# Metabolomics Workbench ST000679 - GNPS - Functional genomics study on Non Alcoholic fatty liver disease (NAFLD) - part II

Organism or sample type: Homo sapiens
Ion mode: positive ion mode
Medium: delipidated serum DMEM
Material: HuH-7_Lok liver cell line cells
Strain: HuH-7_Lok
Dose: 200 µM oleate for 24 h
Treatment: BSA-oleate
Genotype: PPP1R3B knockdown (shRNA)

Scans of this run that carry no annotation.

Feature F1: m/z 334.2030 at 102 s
{151.083, 3} {219.174, 20} {293.179, 100} {299.223, 5} {317.164, 3} {334.205, 13}

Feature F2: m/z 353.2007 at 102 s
{293.179, 100} {294.179, 6} {353.198, 22}

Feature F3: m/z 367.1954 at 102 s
{59.061, 2} {88.078, 3} {88.113, 39} {89.115, 11} {149.025, 2} {191.035, 1} {219.068, 2} {231.080, 1} {279.156, 1} {280.096, 2}
{301.139, 1} {322.310, 6} {367.194, 100}

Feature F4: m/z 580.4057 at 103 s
{184.073, 10} {284.293, 5} {301.140, 49} {302.143, 46} {302.305, 23} {504.352, 3} {522.356, 100} {580.404, 19}

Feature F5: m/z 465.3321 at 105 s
{59.063, 29} {235.148, 2} {293.188, 2} {301.139, 1} {315.152, 1} {405.170, 5} {430.245, 1} {447.342, 1} {448.113, 1} {465.334, 100}

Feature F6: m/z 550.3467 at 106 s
{119.085, 9} {133.064, 2} {135.079, 1} {184.073, 23} {237.165, 7} {279.123, 2} {279.156, 1} {297.141, 1} {309.133, 5} {413.189, 1}
{413.214, 1} {491.229, 2} {533.291, 30} {550.343, 100}

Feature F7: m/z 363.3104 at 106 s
{89.062, 40} {107.084, 10} {133.085, 12} {149.020, 16} {153.068, 17} {163.087, 17} {195.121, 100} {205.079, 10} {242.948, 16} {251.053, 53}
{281.180, 68} {302.985, 18} {303.041, 18} {303.165, 18} {322.258, 6} {322.274, 12} {328.261, 12} {346.270, 31}

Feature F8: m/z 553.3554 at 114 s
{88.112, 2} {122.071, 19} {126.036, 1} {432.293, 24} {553.354, 100}

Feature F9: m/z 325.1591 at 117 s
{97.028, 6} {105.070, 6} {149.025, 13} {150.027, 7} {184.077, 7} {191.087, 13} {192.094, 19} {206.090, 9} {219.120, 6} {220.091, 20}
{221.102, 7} {280.161, 15} {281.131, 8} {284.159, 9} {297.169, 9} {308.269, 7} {309.208, 5} {325.157, 100}

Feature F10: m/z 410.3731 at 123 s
{59.062, 23} {88.113, 2} {126.038, 1} {132.106, 2} {132.135, 6} {150.019, 1} {327.145, 4} {327.185, 9} {351.250, 9} {369.209, 1}
{375.182, 5} {393.137, 2} {393.292, 5} {410.374, 100}

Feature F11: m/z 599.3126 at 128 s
{69.047, 9} {111.093, 3} {119.087, 9} {133.060, 2} {219.179, 4} {243.098, 2} {263.122, 2} {307.117, 2} {397.204, 11} {425.263, 3}
{465.183, 3} {470.244, 5} {531.275, 46} {531.311, 3} {539.209, 1} {539.250, 8} {582.237, 9} {599.311, 100}

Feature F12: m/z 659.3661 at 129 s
{87.057, 13} {128.116, 2} {129.102, 55} {129.140, 3} {460.280, 3} {525.182, 2} {553.265, 3} {599.216, 2} {659.367, 100}

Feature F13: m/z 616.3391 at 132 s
{86.072, 16} {86.097, 2} {179.103, 1} {301.141, 1} {453.345, 1} {453.364, 1} {475.315, 4} {497.308, 1} {543.265, 1} {556.041, 1}
{556.272, 2} {581.412, 1} {616.346, 100}

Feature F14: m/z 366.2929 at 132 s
{88.113, 100} {366.297, 17}

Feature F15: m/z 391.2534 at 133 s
{71.085, 4} {148.994, 7} {149.022, 100} {167.002, 9} {167.032, 14} {261.143, 3} {279.160, 10}

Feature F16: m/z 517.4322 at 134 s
{59.062, 18} {122.072, 6} {178.942, 1} {261.010, 1} {396.291, 7} {397.168, 1} {420.388, 3} {457.181, 5} {457.239, 4} {457.299, 4}
{459.230, 4} {482.346, 5} {499.393, 3} {500.352, 1} {517.438, 100}

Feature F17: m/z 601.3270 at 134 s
{71.061, 12} {117.072, 1} {317.125, 1} {323.147, 2} {323.266, 2} {345.207, 8} {415.252, 2} {415.260, 1} {416.256, 1} {497.158, 1}
{541.192, 1} {541.230, 2} {541.271, 1} {601.329, 100}

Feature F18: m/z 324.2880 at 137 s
{84.082, 5} {121.025, 4} {125.067, 5} {149.023, 100} {181.055, 5} {186.003, 4} {201.043, 5} {205.085, 38} {223.111, 12} {279.089, 7}
{279.156, 91} {282.185, 12} {283.002, 6} {289.165, 15} {289.256, 9} {307.182, 5} {307.268, 13} {324.291, 72}

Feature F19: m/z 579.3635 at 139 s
{301.141, 100} {301.211, 17} {579.368, 21}

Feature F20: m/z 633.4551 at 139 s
{261.042, 2} {295.195, 2} {355.284, 4} {377.132, 4} {377.199, 4} {551.436, 2} {573.346, 14} {573.415, 48} {633.451, 100}

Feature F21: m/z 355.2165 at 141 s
{165.076, 3} {245.226, 6} {263.238, 8} {295.193, 100} {337.272, 6} {355.220, 32}

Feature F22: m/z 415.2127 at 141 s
{119.085, 16} {254.282, 4} {295.195, 100} {296.183, 3} {312.265, 5} {354.949, 4} {355.213, 18} {355.232, 3} {355.244, 12} {357.358, 4}
{397.315, 6} {415.209, 31}

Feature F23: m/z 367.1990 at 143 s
{88.078, 4} {88.112, 100} {89.116, 37} {279.161, 3} {322.309, 7} {367.200, 99}

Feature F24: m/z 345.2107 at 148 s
{59.062, 3} {98.984, 3} {155.029, 4} {229.100, 3} {233.036, 2} {233.158, 4} {253.223, 2} {262.124, 2} {285.165, 19} {303.152, 4}
{309.250, 3} {327.253, 4} {328.009, 8} {328.081, 30} {328.219, 2} {328.265, 2} {328.288, 3} {345.209, 100}

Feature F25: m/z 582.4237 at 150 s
{104.108, 3} {184.073, 9} {300.291, 100} {506.361, 4} {524.372, 93} {582.418, 33}

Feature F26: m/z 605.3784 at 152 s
{301.140, 41} {321.205, 11} {322.208, 20} {323.216, 18} {327.226, 85} {442.323, 5} {603.468, 3} {605.387, 100}

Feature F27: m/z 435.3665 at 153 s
{89.054, 7} {104.993, 14} {127.082, 12} {133.082, 32} {239.138, 22} {239.160, 22} {322.201, 13} {336.184, 100} {352.170, 40} {352.189, 13}
{353.251, 20} {353.275, 40} {375.231, 61} {377.233, 27} {394.150, 21} {400.319, 7} {418.237, 29} {418.352, 14}

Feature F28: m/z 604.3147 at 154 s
{321.209, 28} {322.212, 28} {441.319, 1} {602.382, 1} {604.318, 100}

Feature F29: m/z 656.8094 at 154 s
{337.026, 3} {525.182, 7} {526.178, 4} {527.186, 7} {581.241, 29} {582.244, 10} {583.251, 34} {584.252, 3} {637.306, 82} {638.308, 3}
{639.313, 100} {640.315, 13} {648.296, 3} {654.332, 12} {656.811, 29}

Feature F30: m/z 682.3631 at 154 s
{525.180, 2} {581.248, 10} {637.306, 22} {682.364, 100}

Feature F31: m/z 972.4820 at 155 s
{581.242, 16} {637.306, 100} {638.309, 12} {654.333, 34} {655.334, 4} {972.483, 25}

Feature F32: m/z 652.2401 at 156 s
{133.085, 4} {184.073, 9} {185.084, 4} {295.192, 7} {296.200, 16} {322.021, 6} {322.213, 15} {579.207, 9} {579.232, 10} {579.283, 4}
{635.268, 25} {635.293, 100} {635.328, 6} {635.371, 7} {637.299, 14} {637.317, 11} {643.320, 9}

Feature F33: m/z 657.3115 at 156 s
{527.188, 4} {528.188, 5} {581.244, 6} {582.245, 5} {583.245, 10} {584.250, 27} {637.305, 16} {638.307, 14} {639.313, 7} {640.317, 100}

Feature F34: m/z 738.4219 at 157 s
{101.108, 1} {102.091, 2} {102.128, 15} {525.177, 1} {581.246, 5} {637.301, 19} {659.297, 1} {738.421, 100}

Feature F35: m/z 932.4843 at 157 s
{581.239, 12} {637.306, 100} {654.333, 45} {932.483, 14}

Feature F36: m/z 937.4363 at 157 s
{301.141, 39} {659.287, 100} {937.440, 94}

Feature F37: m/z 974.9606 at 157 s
{581.242, 14} {637.306, 100} {638.305, 19} {639.308, 4} {654.331, 21} {659.285, 77} {660.291, 8} {974.961, 61}

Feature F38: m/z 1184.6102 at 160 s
{397.201, 5} {531.274, 100} {548.301, 12} {637.304, 6} {1184.596, 57}

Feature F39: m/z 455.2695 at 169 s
{321.210, 100} {395.248, 24} {414.269, 3} {455.267, 85}

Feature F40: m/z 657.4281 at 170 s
{301.140, 100} {379.283, 15} {583.252, 4} {584.245, 10} {584.273, 4} {640.313, 51} {657.427, 21}

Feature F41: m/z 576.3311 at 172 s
{119.086, 27} {133.062, 7} {149.023, 6} {205.085, 3} {235.146, 4} {263.126, 9} {279.154, 4} {280.162, 5} {281.170, 4} {307.119, 3}
{397.200, 12} {411.183, 7} {516.218, 5} {531.275, 100} {576.333, 63}

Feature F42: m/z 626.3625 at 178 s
{88.112, 15} {184.076, 1} {348.305, 1} {379.283, 1} {502.211, 1} {539.249, 1} {564.198, 1} {564.231, 1} {564.280, 1} {566.159, 1}
{609.310, 1} {624.376, 1} {626.360, 100}

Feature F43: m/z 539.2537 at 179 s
{59.062, 4} {107.044, 4} {115.054, 4} {131.087, 5} {141.067, 4} {159.083, 45} {175.011, 5} {175.019, 2} {261.114, 7} {261.126, 4}
{403.210, 14} {477.234, 5} {477.250, 15} {479.231, 3} {483.184, 5} {502.897, 3} {522.414, 11} {539.256, 100}

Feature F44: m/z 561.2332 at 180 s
{59.062, 53} {59.068, 26} {88.112, 43} {227.000, 34} {420.358, 47} {440.372, 96} {479.282, 100}

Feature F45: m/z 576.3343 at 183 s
{119.085, 28} {133.063, 5} {205.084, 3} {243.105, 4} {263.129, 11} {279.152, 6} {280.164, 4} {281.169, 4} {307.112, 4} {397.199, 13}
{411.171, 4} {411.191, 4} {531.271, 100} {576.331, 63}

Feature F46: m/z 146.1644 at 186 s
{58.067, 5} {72.082, 84} {75.093, 4} {84.081, 17} {112.112, 31} {129.138, 23} {146.164, 100}

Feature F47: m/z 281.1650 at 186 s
{121.028, 4} {122.031, 4} {123.034, 4} {149.022, 56} {150.025, 85} {151.027, 100} {205.087, 3} {206.089, 10} {207.090, 21} {281.164, 34}

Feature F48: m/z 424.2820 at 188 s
{59.065, 9} {88.113, 11} {89.058, 10} {133.085, 12} {146.152, 11} {149.023, 16} {175.154, 11} {237.149, 17} {239.151, 57} {297.259, 12}
{309.203, 25} {315.266, 35} {323.226, 100} {333.287, 14} {383.255, 11} {389.336, 17} {407.323, 65} {407.366, 39}

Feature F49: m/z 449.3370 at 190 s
{59.062, 55} {104.993, 7} {243.020, 5} {315.220, 5} {367.282, 87} {389.262, 27} {417.156, 3} {449.338, 100}

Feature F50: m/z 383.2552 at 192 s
{81.070, 3} {291.270, 3} {301.140, 48} {309.213, 2} {323.224, 80} {324.223, 4} {324.239, 3} {365.318, 2} {383.252, 100}

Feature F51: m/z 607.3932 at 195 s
{301.140, 100} {323.226, 46} {329.243, 66} {495.254, 4} {547.265, 5} {607.399, 84}

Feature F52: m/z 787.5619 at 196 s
{184.073, 6} {309.211, 9} {429.160, 2} {443.269, 37} {503.178, 2} {503.193, 11} {653.488, 4} {653.510, 2} {653.537, 2} {667.503, 2}
{667.528, 5} {705.453, 5} {726.469, 2} {727.342, 6} {727.452, 8} {727.519, 18} {727.561, 7} {787.567, 100}

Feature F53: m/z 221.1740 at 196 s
{57.072, 31} {59.062, 10} {98.976, 54} {100.976, 41} {105.069, 41} {131.054, 31} {143.054, 48} {149.058, 16} {161.035, 17} {161.093, 100}
{179.114, 72} {193.153, 37} {203.107, 96} {221.171, 30}

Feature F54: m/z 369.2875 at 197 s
{127.084, 2} {229.191, 3} {248.957, 2} {298.256, 3} {301.140, 4} {324.326, 48} {327.075, 2} {328.231, 12} {369.284, 100}

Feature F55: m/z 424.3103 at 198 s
{237.149, 9} {323.225, 100} {364.249, 4} {383.250, 14} {383.285, 6}

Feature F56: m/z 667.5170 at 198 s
{129.054, 6} {259.195, 5} {280.169, 17} {301.142, 9} {309.205, 7} {323.226, 65} {371.309, 27} {371.323, 6} {372.316, 46} {383.252, 8}
{388.337, 10} {388.358, 5} {389.346, 17} {607.238, 5} {607.385, 13} {607.499, 81} {607.534, 6} {667.527, 100}

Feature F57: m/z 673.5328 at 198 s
{283.207, 3} {329.248, 55} {367.223, 4} {367.271, 16} {367.295, 5} {393.293, 7} {394.300, 13} {394.313, 5} {395.300, 16} {395.322, 2}
{468.373, 9} {613.191, 3} {613.487, 6} {613.510, 4} {638.454, 4} {638.479, 4} {656.488, 13} {673.534, 100}

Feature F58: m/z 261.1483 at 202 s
{98.976, 100} {100.985, 7} {140.003, 40} {141.002, 33} {141.012, 18} {158.988, 14} {158.997, 14} {160.002, 53} {160.030, 7} {160.041, 21}
{200.016, 16} {200.062, 5} {202.106, 11} {244.128, 43} {261.147, 27}

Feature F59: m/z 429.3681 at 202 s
{59.062, 63} {429.366, 100}

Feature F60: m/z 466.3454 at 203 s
{59.062, 36} {74.098, 3} {186.987, 2} {323.149, 1} {324.225, 4} {365.224, 3} {406.233, 3} {408.295, 45} {425.344, 2} {449.373, 3}
{466.349, 100}

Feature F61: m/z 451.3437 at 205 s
{59.062, 27} {60.067, 7} {60.081, 4} {149.013, 1} {149.026, 2} {349.244, 19} {350.243, 45} {368.259, 1} {392.281, 2} {393.308, 2}
{410.225, 7} {410.265, 5} {410.290, 6} {451.346, 100}

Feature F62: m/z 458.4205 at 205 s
{59.062, 5} {88.112, 78} {153.025, 4} {177.105, 3} {315.185, 5} {324.200, 5} {324.227, 3} {366.399, 3} {398.304, 8} {423.309, 5}
{423.352, 8} {423.375, 11} {441.304, 4} {441.325, 18} {458.418, 100}

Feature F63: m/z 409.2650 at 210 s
{71.087, 4} {113.131, 3} {114.135, 3} {149.022, 97} {150.026, 49} {167.033, 16} {168.038, 8} {279.169, 4} {280.161, 7} {317.285, 5}
{349.237, 20} {391.324, 3} {392.287, 100}

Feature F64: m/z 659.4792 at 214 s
{133.083, 2} {133.091, 1} {221.156, 2} {269.137, 4} {301.139, 12} {309.203, 5} {381.296, 2} {539.269, 2} {599.240, 8} {599.334, 3}
{659.475, 100}

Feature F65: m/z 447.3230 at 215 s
{59.063, 29} {71.061, 2} {149.026, 5} {201.122, 1} {280.971, 4} {289.186, 2} {307.192, 1} {341.024, 2} {369.276, 1} {387.263, 9}
{387.282, 1} {406.344, 1} {411.243, 1} {412.319, 4} {429.344, 1} {429.384, 5} {430.204, 3} {447.317, 100}

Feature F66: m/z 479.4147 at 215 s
{88.113, 100} {89.116, 24}

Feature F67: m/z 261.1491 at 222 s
{71.957, 22} {98.975, 100} {99.980, 26} {119.088, 14} {124.110, 10} {140.000, 33} {141.004, 10} {141.039, 5} {158.991, 27} {159.001, 5}
{159.032, 11} {160.000, 11} {160.034, 55} {178.056, 17} {201.025, 18} {202.109, 18} {220.063, 13}

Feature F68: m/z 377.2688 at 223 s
{95.085, 5} {149.021, 100} {167.034, 23} {217.056, 9} {250.262, 4} {256.967, 49} {261.047, 13} {267.277, 5} {268.277, 12} {274.965, 5}
{279.159, 37} {286.282, 5} {316.905, 9} {317.048, 11} {341.313, 7} {342.303, 59} {360.320, 56} {377.266, 26}

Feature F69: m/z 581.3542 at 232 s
{59.063, 24} {88.111, 5} {191.154, 6} {301.142, 48} {302.144, 56} {302.186, 3} {303.146, 39} {413.264, 5} {494.367, 2} {507.224, 5}
{519.209, 2} {520.926, 3} {521.007, 2} {521.239, 7} {521.261, 2} {564.336, 2} {581.351, 100}

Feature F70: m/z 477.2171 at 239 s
{59.064, 3} {86.072, 10} {87.090, 3} {147.020, 7} {149.022, 8} {165.031, 11} {183.041, 22} {229.001, 45} {271.051, 3} {326.961, 3}
{379.098, 6} {379.113, 9} {391.280, 12} {417.152, 5} {417.183, 4} {435.170, 100} {436.301, 4} {477.219, 84}

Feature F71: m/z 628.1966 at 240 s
{207.032, 9} {223.061, 21} {237.118, 11} {238.155, 46} {266.999, 18} {281.048, 19} {297.081, 10} {341.019, 17} {355.071, 97} {371.102, 90}
{413.266, 15} {414.272, 13} {429.089, 12} {445.119, 24} {453.360, 16} {593.161, 11} {611.173, 12} {628.197, 100}

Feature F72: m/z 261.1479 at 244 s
{98.974, 100} {99.979, 24} {140.000, 26} {149.023, 78} {158.997, 11} {160.002, 22} {201.059, 16}

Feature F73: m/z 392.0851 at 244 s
{57.073, 5} {71.087, 8} {113.133, 4} {121.029, 4} {149.023, 100} {150.026, 68} {167.033, 20} {168.037, 12} {262.152, 4} {279.159, 8}
{280.163, 10}

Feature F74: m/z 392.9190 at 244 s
{71.087, 4} {149.023, 100} {150.026, 66} {151.028, 20} {167.034, 11} {168.037, 9} {169.039, 3} {280.162, 7} {281.164, 5}
